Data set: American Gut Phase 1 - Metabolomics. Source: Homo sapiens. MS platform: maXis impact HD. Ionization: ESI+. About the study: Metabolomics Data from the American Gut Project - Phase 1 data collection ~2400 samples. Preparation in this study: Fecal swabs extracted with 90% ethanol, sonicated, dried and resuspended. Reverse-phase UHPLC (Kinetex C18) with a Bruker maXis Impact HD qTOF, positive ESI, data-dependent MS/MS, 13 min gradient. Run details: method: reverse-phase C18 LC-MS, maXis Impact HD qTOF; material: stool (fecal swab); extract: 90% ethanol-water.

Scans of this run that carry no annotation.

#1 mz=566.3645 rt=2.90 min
564.359 (999), 547.332 (711), 133.086 (371), 89.060 (349), 548.336 (208), 177.112 (169), 566.364 (55), 221.138 (47), 549.339 (45), 265.164 (40)

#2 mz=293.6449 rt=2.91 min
271.131 (999), 207.054 (530), 233.069 (464), 277.097 (423), 249.117 (378), 189.042 (376), 251.079 (372), 145.019 (274), 163.028 (268), 183.076 (217), 161.066 (204), 196.083 (192), 218.100 (180), 89.058 (173), 174.071 (138), 205.087 (128), 227.104 (123), 181.039 (114), 240.112 (86), 252.081 (80), 278.100 (73), 193.067 (70), 215.060 (61), 225.065 (61), 133.085 (56), 117.040 (55), 285.159 (51), 188.097 (50)

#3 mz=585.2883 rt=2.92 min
583.294 (999), 585.290 (774), 525.289 (67)

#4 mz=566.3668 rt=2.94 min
564.359 (999), 547.332 (657), 133.086 (354), 89.060 (308), 548.336 (185), 177.112 (145), 566.368 (83), 221.138 (62)

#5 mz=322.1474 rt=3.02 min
322.147 (999), 218.095 (264), 168.056 (207), 164.076 (169), 159.047 (135), 138.030 (125), 257.069 (125), 146.041 (119), 166.093 (115), 196.087 (115), 228.112 (115), 237.118 (115), 249.114 (115), 235.088 (112), 278.978 (112), 300.138 (105), 115.004 (102), 197.053 (102), 221.139 (102), 311.369 (102), 159.982 (95), 249.041 (91), 189.045 (88), 233.117 (85), 115.969 (81), 271.132 (81), 160.989 (78), 173.002 (78)

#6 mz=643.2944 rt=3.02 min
641.296 (999), 643.297 (976), 641.005 (129), 602.035 (122), 583.291 (105), 611.341 (89), 538.009 (69), 203.096 (58), 627.075 (58), 641.219 (58), 298.696 (55), 639.006 (55), 235.083 (53), 491.656 (53), 551.954 (50), 270.168 (48), 490.725 (48), 526.747 (48), 330.079 (47), 535.222 (47), 599.975 (47), 471.247 (44), 478.043 (44), 229.019 (42), 469.935 (42), 563.982 (42), 640.266 (42), 641.537 (42)

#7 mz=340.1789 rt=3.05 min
340.179 (999), 338.173 (36), 337.673 (15), 89.059 (13), 144.079 (11), 166.089 (7), 330.181 (7), 316.158 (6), 133.085 (6), 177.111 (6)

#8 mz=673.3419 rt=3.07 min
671.346 (999), 673.342 (523), 613.340 (72)

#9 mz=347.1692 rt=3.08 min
347.169 (999), 345.157 (54), 89.059 (42), 148.042 (36), 147.033 (35), 204.118 (31), 250.086 (31), 247.081 (30), 210.116 (28), 303.103 (24), 97.063 (23), 344.256 (22), 199.093 (21), 151.004 (21), 270.125 (21), 323.093 (21), 257.131 (20), 281.088 (19), 321.068 (19), 326.150 (19), 241.109 (18), 283.175 (18), 313.983 (18), 123.081 (18), 179.035 (18), 132.885 (17), 133.086 (17), 163.093 (17)

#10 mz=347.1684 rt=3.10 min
347.168 (999), 89.060 (658), 133.084 (569), 177.112 (399), 155.100 (195), 80.054 (191), 221.142 (179), 90.061 (112), 102.067 (106), 199.123 (98), 243.157 (89), 147.037 (85), 340.183 (83), 340.207 (77), 87.049 (73), 102.044 (73), 98.063 (67), 250.148 (62), 186.012 (60), 195.066 (60), 113.062 (58), 309.194 (58), 202.959 (56), 134.093 (52), 118.924 (50), 190.114 (50), 101.056 (48), 186.124 (48)

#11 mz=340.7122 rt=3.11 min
133.086 (999), 89.059 (942), 177.112 (436), 155.099 (296), 102.068 (237), 124.081 (230), 80.055 (150), 146.094 (102), 221.138 (92), 199.126 (87), 134.090 (51), 111.073 (50), 87.044 (41), 131.070 (41)

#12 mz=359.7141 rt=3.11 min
89.059 (999), 133.085 (717), 166.090 (716), 188.104 (635), 351.203 (540), 144.078 (372), 210.117 (355), 177.112 (334), 207.057 (226), 232.130 (213), 254.146 (179), 337.170 (174), 251.080 (166), 351.702 (135), 221.140 (121), 145.018 (106), 277.101 (95), 189.042 (91), 329.187 (89), 175.094 (88), 218.097 (82), 233.070 (79), 271.129 (74), 337.665 (72), 217.102 (69), 196.088 (66), 163.029 (63), 284.139 (63)

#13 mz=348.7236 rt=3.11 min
89.060 (999), 133.086 (673), 177.113 (469), 144.077 (305), 166.091 (279), 221.137 (195), 199.128 (165), 155.099 (150), 102.068 (121), 188.103 (120), 124.082 (77), 80.055 (64), 347.169 (55), 340.209 (53), 210.119 (52), 134.089 (49), 283.172 (41)

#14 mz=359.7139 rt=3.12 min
89.059 (999), 166.091 (715), 188.105 (629), 351.198 (584), 133.085 (551), 144.076 (541), 337.170 (237), 210.118 (204), 177.111 (192), 254.144 (191), 277.100 (181), 351.700 (173), 232.128 (150), 221.139 (117), 233.070 (92), 189.043 (92), 283.176 (92), 131.069 (89), 240.114 (87), 207.052 (84), 337.667 (79), 276.158 (67), 145.018 (63), 90.064 (60), 237.067 (60), 315.156 (58), 134.093 (52), 174.073 (52)

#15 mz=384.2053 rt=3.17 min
384.205 (999), 381.697 (61), 89.060 (54), 133.086 (39), 188.102 (28), 144.076 (28), 382.197 (27), 166.090 (27), 177.113 (23), 90.063 (13), 373.220 (13), 232.130 (11), 382.694 (11), 373.714 (9), 254.142 (8), 178.115 (7), 359.684 (7), 207.051 (6), 381.194 (6), 189.107 (6), 321.127 (6), 210.114 (5), 251.083 (5)

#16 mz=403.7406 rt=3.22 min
89.059 (999), 133.086 (793), 395.226 (511), 166.091 (458), 188.102 (434), 210.117 (401), 177.114 (315), 144.077 (237), 395.732 (209), 384.233 (148), 232.129 (127), 155.101 (120), 381.196 (116), 262.127 (109), 276.153 (99), 221.138 (94), 396.230 (94), 284.139 (92), 251.081 (85), 321.123 (84), 189.042 (82), 90.063 (77), 134.089 (70), 218.101 (63), 254.144 (58), 163.030 (57), 384.746 (54), 199.130 (52)

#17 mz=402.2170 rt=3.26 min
89.060 (999), 133.087 (807), 103.037 (424), 188.101 (383), 166.090 (380), 395.229 (329), 210.115 (298), 177.112 (264), 232.133 (251), 155.096 (230), 221.135 (230), 384.235 (197), 233.067 (153), 184.100 (150), 144.063 (148), 395.730 (148), 195.102 (140), 346.984 (135), 173.081 (124), 199.125 (124), 361.031 (119), 399.722 (111), 133.967 (106), 212.989 (106), 178.111 (98), 197.114 (98), 80.053 (96), 103.073 (96)

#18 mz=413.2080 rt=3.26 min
413.208 (999), 133.085 (901), 89.059 (850), 177.112 (586), 199.124 (330), 155.100 (193), 406.250 (184), 221.139 (153), 265.169 (137), 410.698 (115), 243.149 (111), 188.104 (95), 190.120 (86), 175.097 (80), 411.150 (73), 411.696 (70), 411.200 (69), 309.190 (68), 111.072 (64), 124.082 (63), 134.087 (58), 183.072 (58), 410.217 (58), 337.131 (55), 80.054 (52), 383.213 (50), 403.231 (50), 219.126 (47)

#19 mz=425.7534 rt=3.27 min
89.060 (999), 133.086 (958), 417.241 (682), 166.090 (542), 188.104 (418), 144.077 (405), 210.117 (337), 177.111 (324), 417.740 (319), 232.131 (304), 254.142 (206), 221.137 (148), 276.158 (113), 403.206 (108), 298.168 (86), 373.215 (80), 309.189 (77), 395.230 (77), 87.046 (73), 418.243 (73), 406.249 (71), 199.127 (69), 131.068 (59), 262.128 (54), 320.180 (54), 251.078 (53), 349.186 (51), 222.142 (48)

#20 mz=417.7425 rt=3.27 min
89.059 (999), 133.086 (607), 144.077 (435), 166.090 (433), 188.103 (378), 177.111 (368), 210.115 (148), 232.128 (126), 221.138 (106), 90.063 (99), 175.096 (80), 254.142 (75), 131.073 (70), 134.088 (68), 102.067 (49), 87.044 (45), 122.062 (44), 178.115 (41), 305.156 (41)

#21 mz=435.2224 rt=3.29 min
435.221 (999), 133.084 (85), 103.038 (67), 433.215 (60), 319.139 (50), 177.115 (43), 210.115 (40), 155.100 (36), 134.049 (35), 305.158 (35), 155.047 (33), 206.019 (33), 251.079 (33), 166.092 (32), 329.158 (32), 173.075 (29), 217.112 (29), 239.115 (28), 353.192 (28), 257.113 (27), 279.124 (27), 319.679 (27), 138.029 (25), 151.065 (25), 178.115 (25), 196.122 (25), 207.055 (25), 221.143 (24)

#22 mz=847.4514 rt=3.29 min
847.453 (999), 617.683 (81), 844.548 (76), 306.935 (68), 241.194 (66), 784.470 (66), 789.448 (66), 752.415 (64), 809.913 (64), 633.982 (62), 381.074 (59), 592.176 (57), 169.102 (55), 339.216 (55), 790.447 (55), 89.059 (53), 485.280 (53), 505.178 (53), 525.271 (53), 595.358 (53), 203.028 (51), 309.866 (51), 354.995 (51), 422.236 (51), 509.033 (51), 491.206 (49), 495.240 (49), 466.760 (47)

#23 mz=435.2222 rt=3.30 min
435.220 (999), 133.088 (208), 432.718 (122), 89.058 (114), 188.101 (92), 177.112 (77), 178.116 (67), 210.114 (65), 424.240 (60), 103.076 (57), 166.085 (54), 103.040 (49), 351.199 (47), 221.144 (46), 155.090 (44), 217.109 (44), 243.149 (42), 363.165 (40), 76.949 (38), 124.083 (37), 425.723 (37), 428.231 (37), 147.099 (36), 180.894 (36), 190.124 (36), 233.071 (36), 125.026 (35), 309.137 (35)

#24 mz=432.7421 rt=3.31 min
261.132 (999), 87.045 (915), 89.059 (915), 217.108 (831), 424.230 (831), 133.090 (789), 166.089 (758), 173.081 (621), 178.117 (621), 188.105 (568), 103.042 (558), 424.269 (505), 254.161 (484), 221.131 (463), 276.153 (452), 139.053 (400), 144.055 (400), 240.127 (400), 262.129 (400), 428.503 (400), 347.148 (379), 408.003 (379), 431.228 (368), 80.054 (358), 351.053 (358), 393.985 (358), 211.927 (337), 298.166 (337)

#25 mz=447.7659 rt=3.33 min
89.060 (999), 439.255 (973), 133.085 (826), 188.105 (606), 177.110 (385), 166.091 (376), 439.753 (281), 210.119 (223), 254.143 (175), 255.145 (168), 232.129 (161), 221.135 (148), 144.078 (134), 276.155 (122), 195.092 (101), 199.125 (97), 283.179 (97), 174.068 (95), 217.109 (92), 417.234 (92), 277.089 (89), 298.171 (87), 440.259 (79), 437.273 (73), 331.170 (72), 219.124 (61), 221.103 (61), 243.154 (59)

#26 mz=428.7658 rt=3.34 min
89.060 (999), 133.087 (830), 177.112 (343), 155.099 (274), 199.127 (207), 124.081 (186), 80.055 (141), 221.136 (83), 87.043 (77), 102.069 (72), 164.103 (67), 178.116 (56), 90.062 (48), 168.108 (44), 117.089 (40)

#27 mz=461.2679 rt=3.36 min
89.059 (999), 133.086 (770), 177.112 (475), 166.090 (371), 188.105 (290), 210.118 (237), 144.076 (224), 221.138 (173), 232.132 (151), 243.151 (137), 199.124 (126), 254.144 (116), 461.265 (113), 265.168 (94), 155.102 (86), 450.278 (80), 276.160 (68), 131.073 (43)

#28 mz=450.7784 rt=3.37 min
89.060 (999), 133.085 (916), 177.112 (498), 155.099 (246), 221.137 (158), 124.081 (150), 199.126 (132), 102.067 (123), 134.089 (82), 111.074 (64), 146.093 (59), 131.069 (57), 283.179 (56), 87.046 (52), 175.095 (51), 107.069 (43)

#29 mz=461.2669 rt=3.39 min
133.085 (999), 89.060 (836), 188.103 (623), 177.111 (513), 232.130 (237), 166.091 (222), 144.077 (208), 265.164 (196), 221.142 (187), 210.119 (176), 103.040 (149), 254.143 (142), 175.095 (137), 461.264 (131), 450.279 (111), 199.121 (110), 87.047 (106), 179.123 (77), 276.158 (72), 438.240 (71), 147.064 (67), 163.103 (67), 195.117 (64), 450.787 (63), 263.125 (59), 393.199 (59), 219.124 (57), 400.131 (57)

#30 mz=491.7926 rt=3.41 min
133.086 (999), 483.281 (715), 483.778 (572), 232.131 (551), 210.117 (522), 89.060 (512), 188.105 (506), 166.087 (347), 144.076 (334), 221.138 (325), 254.141 (281), 134.092 (271), 177.112 (271), 276.152 (162), 480.804 (160), 155.100 (157), 219.124 (143), 265.169 (143), 298.174 (121), 102.071 (112), 439.247 (106), 247.080 (104), 484.787 (99), 196.092 (95), 218.099 (83), 472.280 (82), 484.282 (80), 145.018 (77)
